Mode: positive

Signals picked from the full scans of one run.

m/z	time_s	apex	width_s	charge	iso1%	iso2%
227.066	44	4.3e3	3	-	-	-
165.047	44	4.3e3	9	2	19	-
182.985	44	3.6e3	12	-	-	-
130.966	45	1.2e4	79	-	-	-
248.149	45	2.1e4	6	1	12	-
220.023	45	3.1e3	8	-	-	-
167.549	45	2.9e3	16	-	-	-
236.070	45	1.3e4	3	-	-	-
218.977	45	4.2e3	3	-	-	-
151.035	45	3.6e3	14	-	-	-
257.975	46	3.0e3	4	-	-	-
206.048	47	1.3e4	6	1	9	-
203.033	47	4.3e3	11	-	-	-
236.073	47	1.4e4	3	-	-	-
298.044	47	6.1e3	7	-	-	-
118.122	48	4.5e3	14	-	-	-
278.573	49	5.0e3	7	-	-	-
291.988	49	5.0e3	10	-	-	-
310.001	49	3.5e3	9	-	-	-
231.029	49	3.1e3	5	2	42	-
181.025	49	4.4e3	4	-	-	-
247.041	49	3.3e3	3	-	-	-
180.541	49	2.9e3	4	-	-	-
424.102	49	2.8e3	9	-	-	-
203.007	50	6.1e3	3	-	-	-
402.012	50	5.8e3	9	-	-	-
380.995	50	5.3e3	6	1	16	-
135.029	50	4.6e3	9	-	-	-
386.047	50	4.3e3	6	-	-	-
323.030	50	3.6e3	9	-	-	-
412.980	50	3.3e3	7	-	-	-
250.964	50	3.0e3	9	-	-	-
313.051	50	8.7e3	6	1	23	19
347.037	50	5.4e3	7	-	-	-
323.545	50	3.6e3	5	2	42	-
113.034	50	2.0e4	5	-	-	-
364.064	50	1.7e4	8	-	-	-
346.019	50	6.0e3	6	-	-	-
192.007	50	5.7e3	6	-	-	-
264.051	50	5.0e3	5	-	-	-
210.018	50	4.3e3	6	-	-	-
171.534	51	1.5e4	6	-	-	-
162.529	51	1.1e4	6	-	-	-
196.987	51	4.3e3	6	-	-	-
301.076	51	2.9e3	8	-	-	-
401.049	51	4.2e3	3	-	-	-
216.017	51	2.9e3	2	-	-	-
175.118	51	3.2e3	5	-	-	-
151.031	51	2.8e3	1	-	-	-
464.097	51	4.9e3	3	1	26	-
156.979	51	3.0e3	4	-	-	-
118.064	52	7.4e3	3	-	-	-
204.061	52	7.7e3	4	-	-	-
283.024	52	7.2e3	5	-	-	-
121.064	52	6.0e3	4	1	10	-
317.997	52	5.8e3	4	1	19	-
401.099	52	4.2e3	1	-	-	-
220.023	52	4.0e3	4	-	-	-
349.985	52	3.0e3	5	-	-	-
241.976	53	2.7e3	4	-	-	-
151.033	54	3.1e3	2	-	-	-
286.054	54	4.1e3	5	-	-	-
276.072	54	3.8e3	6	-	-	-
236.995	54	3.0e3	1	-	-	-
406.028	54	2.8e3	6	-	-	-
189.521	55	1.2e4	6	2	16	-
180.516	55	1.1e4	5	-	-	-
304.066	55	8.4e3	5	-	-	-
279.092	55	6.6e3	58	-	-	-
378.031	55	6.2e3	4	-	-	-
419.061	55	4.4e3	7	1	18	-
230.187	55	3.9e3	6	1	17	-
443.975	55	3.3e3	6	-	-	-
360.023	55	2.2e4	5	-	-	-
344.057	55	2.1e4	5	-	-	-
322.076	55	2.1e4	5	-	-	-
286.058	55	4.4e3	3	-	-	-
201.030	55	4.1e3	5	-	-	-
229.006	55	3.2e3	5	-	-	-
323.084	55	2.9e3	6	1	26	-
216.053	55	1.5e4	4	1	9	-
457.991	55	3.4e3	5	-	-	-
341.050	55	3.3e3	3	2	28	-
132.101	56	1.5e4	3	1	9	-
86.096	56	1.3e4	3	1	7	-
248.149	56	9.0e3	7	-	-	-
236.999	57	3.1e3	8	-	-	-
126.989	57	3.0e3	24	-	-	-
118.122	58	4.3e3	6	-	-	-
272.933	58	3.1e3	10	-	-	-
257.975	58	3.7e3	4	-	-	-
218.977	58	3.6e3	2	-	-	-
241.156	58	3.4e3	4	-	-	-
176.037	58	2.0e4	3	1	7	-
199.188	60	2.9e3	70	-	-	-
301.144	60	8.6e3	3	-	-	-
233.046	60	5.6e3	4	-	-	-
347.149	60	9.8e3	3	-	-	-
319.154	60	7.5e3	3	-	-	-
432.238	60	7.2e3	3	-	-	-
